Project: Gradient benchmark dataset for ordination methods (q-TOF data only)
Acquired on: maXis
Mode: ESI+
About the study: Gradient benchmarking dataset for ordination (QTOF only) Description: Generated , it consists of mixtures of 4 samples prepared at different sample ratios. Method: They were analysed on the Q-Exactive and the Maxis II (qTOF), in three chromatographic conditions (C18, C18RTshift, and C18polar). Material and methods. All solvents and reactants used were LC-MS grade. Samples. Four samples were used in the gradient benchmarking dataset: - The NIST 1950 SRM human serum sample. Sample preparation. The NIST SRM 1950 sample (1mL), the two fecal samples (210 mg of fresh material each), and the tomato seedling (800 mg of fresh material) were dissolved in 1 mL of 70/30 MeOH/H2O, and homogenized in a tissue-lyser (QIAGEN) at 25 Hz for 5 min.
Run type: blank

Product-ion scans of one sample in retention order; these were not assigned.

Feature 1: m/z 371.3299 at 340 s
#Product m/z|rel_int
100.9706|8
109.0998|7
204.9830|5
211.1994|7
229.9137|9
247.9299|33
265.9475|13
268.2632|100
269.2702|28
270.9716|6
271.9312|10
279.9757|6
287.9434|7
288.9381|8
313.9441|14
316.9422|5
330.9482|6
332.9398|6
333.9479|9
351.9600|9
353.9589|7
355.9621|14

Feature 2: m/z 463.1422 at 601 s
#Product m/z|rel_int
167.0555|7
207.0318|5
223.0624|43
224.0647|7
225.0427|87
226.0400|15
227.0372|7
281.0507|11
282.0518|5
283.0303|11
285.0087|12
287.0043|5
297.0786|5
299.0616|100
300.0639|32
301.0633|11
355.0724|8
356.0732|5

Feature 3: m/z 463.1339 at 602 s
#Product m/z|rel_int
167.0542|13
207.0321|8
223.0622|42
224.0663|12
225.0431|100
226.0432|26
227.0389|12
281.0530|12
283.0316|13
284.0281|4
285.0093|13
299.0625|88
300.0620|28
301.0630|15
355.0733|4
356.0741|4

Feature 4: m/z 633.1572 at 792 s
#Product m/z|rel_int
225.0430|4
299.0599|6
300.0516|4
301.0574|3
302.0533|3
303.0681|3
343.9073|3
355.0666|5
357.0611|5
371.1546|3
633.1517|100

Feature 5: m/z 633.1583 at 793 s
#Product m/z|rel_int
167.0539|3
185.0899|1
223.0633|2
224.0640|1
225.0575|2
226.0426|2
227.0373|2
232.9502|1
267.9830|1
269.0007|2
285.0022|1
286.0172|1
287.0098|4
299.0579|3
300.0631|1
301.0611|3
302.0602|2
303.0189|2
303.0634|1
355.0719|2
356.0710|3
357.0718|5
358.0621|2
359.0505|2
360.0305|1
361.0276|2
371.1117|1
375.0776|1
633.1495|100

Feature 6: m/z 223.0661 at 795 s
#Product m/z|rel_int
114.9494|19
132.9570|81
141.9584|20
155.9780|44
164.9498|46
170.0364|34
177.9575|21
183.0004|23
189.0220|23
191.0014|77
192.0027|27
198.9907|34
207.0258|38
209.0141|100
210.0112|37
210.9963|20
214.9927|30

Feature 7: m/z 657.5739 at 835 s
#Product m/z|rel_int
178.8994|10
282.2793|100
283.2809|22
626.5413|11
638.5657|10
657.5741|81

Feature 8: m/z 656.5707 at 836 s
#Product m/z|rel_int
177.1246|8
254.2731|8
254.2955|11
282.2787|100
283.2849|41
284.2831|11
638.5383|12
639.5306|22
640.5428|8

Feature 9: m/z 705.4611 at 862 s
#Product m/z|rel_int
95.0486|6
104.1060|7
109.0989|11
115.0225|7
121.1006|13
123.1222|5
124.9992|6
134.9809|83
135.1144|7
161.1359|8
184.0734|96
195.0008|7
264.2470|7
311.2585|6
427.2217|14
451.2227|7
534.5320|8
571.4143|8
571.4691|33
572.4774|11
573.4890|18
574.4926|14
593.4556|100
594.4598|52
595.3885|7
595.4742|41
596.4643|8
705.4520|39

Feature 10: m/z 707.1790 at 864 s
#Product m/z|rel_int
95.0857|8
100.0124|5
119.0792|5
121.0985|6
134.9811|100
135.1178|8
145.0975|5
147.1208|5
149.1306|7
166.0779|6
169.0230|6
184.0732|28
190.8976|6
264.2676|6
286.0103|5
427.2281|9
451.2266|8
452.2249|6
535.5275|5
571.4678|11
573.4846|8
574.4939|6
575.5070|5
593.4578|68
594.4518|33
595.4692|39
596.4738|9
597.4857|20
598.4760|14
705.4498|22

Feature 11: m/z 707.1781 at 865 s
#Product m/z|rel_int
134.9806|100
167.0531|9
184.0762|34
184.8910|6
223.0636|8
224.0630|6
285.0093|9
299.0676|7
300.0636|8
301.0610|11
335.2569|10
355.0667|9
356.0637|9
357.0708|20
359.0422|7
361.0316|6
373.0952|6
427.2142|8
451.2288|7
452.2186|6
534.5284|10
535.5240|7
571.4571|10
571.4783|11
572.4774|6
573.4722|6
574.5002|9
593.4517|49
594.4580|25
595.4100|7
595.4694|28
596.4738|12
597.4745|17
598.4930|9
599.5049|9
705.4521|25

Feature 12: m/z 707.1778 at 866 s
#Product m/z|rel_int
121.0997|1
134.9803|7
167.0549|2
184.0736|3
223.0615|2
224.0667|1
225.0479|2
227.0395|1
283.0470|1
285.0133|2
287.0045|2
299.0651|3
300.0626|2
301.0615|2
355.0704|4
356.0691|3
357.0682|5
359.0318|1
360.0303|2
361.0228|2
373.1096|1
427.2238|3
430.0815|1
431.0821|2
451.2278|1
534.5283|1
571.4667|2
572.4732|1
573.4938|1
593.4556|8
594.4586|4
595.4605|3
596.4717|1
597.4874|2
705.4454|3
707.1683|100

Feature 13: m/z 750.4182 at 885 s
#Product m/z|rel_int
709.3803|100
710.3838|45
711.3798|41
712.3769|16

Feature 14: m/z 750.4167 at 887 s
#Product m/z|rel_int
693.3354|4
709.3813|100
710.3155|5
710.3763|48
711.3773|49
712.3775|15

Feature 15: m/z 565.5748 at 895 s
#Product m/z|rel_int
281.2964|15
282.2791|85
283.2832|29
299.3044|23
309.3278|18
310.3109|100
311.3128|25
327.3387|11

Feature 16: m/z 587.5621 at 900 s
#Product m/z|rel_int
197.1168|12
393.9701|31
413.9731|14
455.9908|13
475.9910|15
558.0267|100
586.0571|31

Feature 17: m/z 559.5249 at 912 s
#Product m/z|rel_int
184.8879|100
310.3257|93

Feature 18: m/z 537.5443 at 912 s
#Product m/z|rel_int
281.2954|14
282.2786|100
283.2832|19
299.3051|13
300.3104|4

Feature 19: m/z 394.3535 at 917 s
#Product m/z|rel_int
134.0947|16
135.1018|3
176.9944|3
322.2539|13
323.2589|7
324.2618|5
394.3481|100

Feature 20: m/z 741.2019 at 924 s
#Product m/z|rel_int
149.0468|11
167.0535|32
168.0562|6
221.0858|5
223.0670|4
225.0404|24
239.0963|30
240.0943|4
281.0505|16
285.0070|7
286.0223|4
299.0615|100
300.0638|24
301.0592|5
341.0141|5
344.9706|9
355.0713|16
359.0300|38
360.0282|14
361.0296|9
415.0385|14
416.0380|10
429.0940|5

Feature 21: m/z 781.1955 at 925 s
#Product m/z|rel_int
184.0731|100
223.0630|4
299.0628|5
300.0659|4
355.0695|7
356.0724|4
357.0683|8
359.0277|5
361.0286|5
781.1874|66

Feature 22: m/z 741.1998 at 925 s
#Product m/z|rel_int
149.0436|13
167.0549|36
168.0531|5
221.0820|6
225.0437|24
226.0461|6
227.0298|6
239.0946|34
240.0955|8
281.0511|12
285.0113|10
299.0626|100
300.0622|28
301.0631|14
341.0203|6
344.9771|17
345.9768|5
346.9758|4
355.0694|12
356.0724|6
357.0674|4
359.0288|53
360.0281|17
361.0281|5
415.0377|27
416.0380|6
417.0355|7
429.0905|5
430.0890|5

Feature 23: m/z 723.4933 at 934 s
#Product m/z|rel_int
148.9960|28
439.1997|14
495.2684|61
496.2689|20
551.3297|49
552.3270|26
597.4861|14
598.4976|6
607.3907|47
608.3951|25
663.4531|18
664.4598|9
685.3676|7
685.4360|100
686.4410|19
723.4918|10

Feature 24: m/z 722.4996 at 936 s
#Product m/z|rel_int
148.9955|10
439.2015|18
440.2033|6
495.2647|100
496.2688|34
551.3280|89
552.3301|36
553.3304|7
597.4887|6
607.3886|74
608.3934|28
663.4572|36
664.4572|15
685.3555|5
685.4346|48

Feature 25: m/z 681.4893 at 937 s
#Product m/z|rel_int
97.0990|7
134.9825|7
149.1303|10
169.0250|7
170.0388|5
261.2233|9
311.2644|12
318.2424|6
335.2638|10
383.1435|9
439.1981|23
440.1396|7
440.2011|12
495.2665|100
496.2645|32
497.2680|10
551.3293|82
552.3236|33
553.3305|10
571.4661|28
572.4667|15
573.4824|7
607.3916|41
608.3953|24
609.4155|9
663.4524|38
664.4579|12
665.4719|6

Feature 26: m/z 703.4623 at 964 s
#Product m/z|rel_int
107.0841|9
109.1021|14
133.0977|14
134.9780|32
137.1277|12
155.0102|11
169.0287|9
190.1689|9
205.1837|8
261.2185|9
263.2389|22
308.0250|9
313.2762|16
537.2231|8
571.4750|34
573.4823|11
575.5038|100
576.5051|46
577.5154|17
593.4518|41
595.4406|12

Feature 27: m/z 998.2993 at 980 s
#Product m/z|rel_int
149.0389|7
167.0592|12
168.0565|7
223.0655|26
225.0393|26
281.0521|11
285.0051|12
299.0622|58
300.0672|18
301.0594|13
303.0147|6
341.0251|6
355.0703|100
356.0727|26
357.0673|17
359.0268|49
360.0351|25
361.0237|12
371.0655|8
371.0997|75
372.1014|17
373.0784|29
374.0836|7
415.0346|8
429.0884|31
430.0984|16
431.0826|12
432.0919|10
445.1201|13
446.1267|6
447.1105|6
503.1022|6

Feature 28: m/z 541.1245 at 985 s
#Product m/z|rel_int
88.0758|5
164.9648|4
168.0487|4
239.0941|4
256.2650|22
282.2832|14
283.2636|11
284.3035|6
301.0764|5
311.2962|13
313.2994|4
541.1218|100

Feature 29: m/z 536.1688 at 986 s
#Product m/z|rel_int
93.9617|6
149.0448|14
167.0544|34
168.0558|10
213.0381|5
221.0840|6
223.0625|12
225.0413|10
239.0927|10
266.9479|6
267.0158|5
281.0530|14
281.2919|10
282.2812|75
283.0259|8
283.2705|11
299.0629|100
299.3078|7
300.0626|22
301.0523|13
318.7887|11
336.7984|9
343.8279|6
344.9727|16
345.9808|11
359.0282|18
381.7956|17
410.7921|5
415.0316|10
416.0431|12
417.0374|7
426.7965|7
453.7769|7
503.1083|6

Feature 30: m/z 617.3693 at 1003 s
#Product m/z|rel_int
118.9786|13
133.9691|13
206.9672|12
219.1745|86
220.1772|17
231.0174|12
244.9926|12
287.9509|14
317.0809|13
335.0913|12
351.1248|17
353.9519|21
393.9689|17
415.9572|14
457.9900|15
475.9920|12
477.9897|43
540.0074|50
558.0185|19
615.5743|100

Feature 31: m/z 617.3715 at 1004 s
#Product m/z|rel_int
219.1754|100
274.9254|11
351.1253|32
393.9607|11
455.9890|11
475.9951|13
477.9865|26
520.1968|15
540.0068|37
558.0107|21
615.5792|86
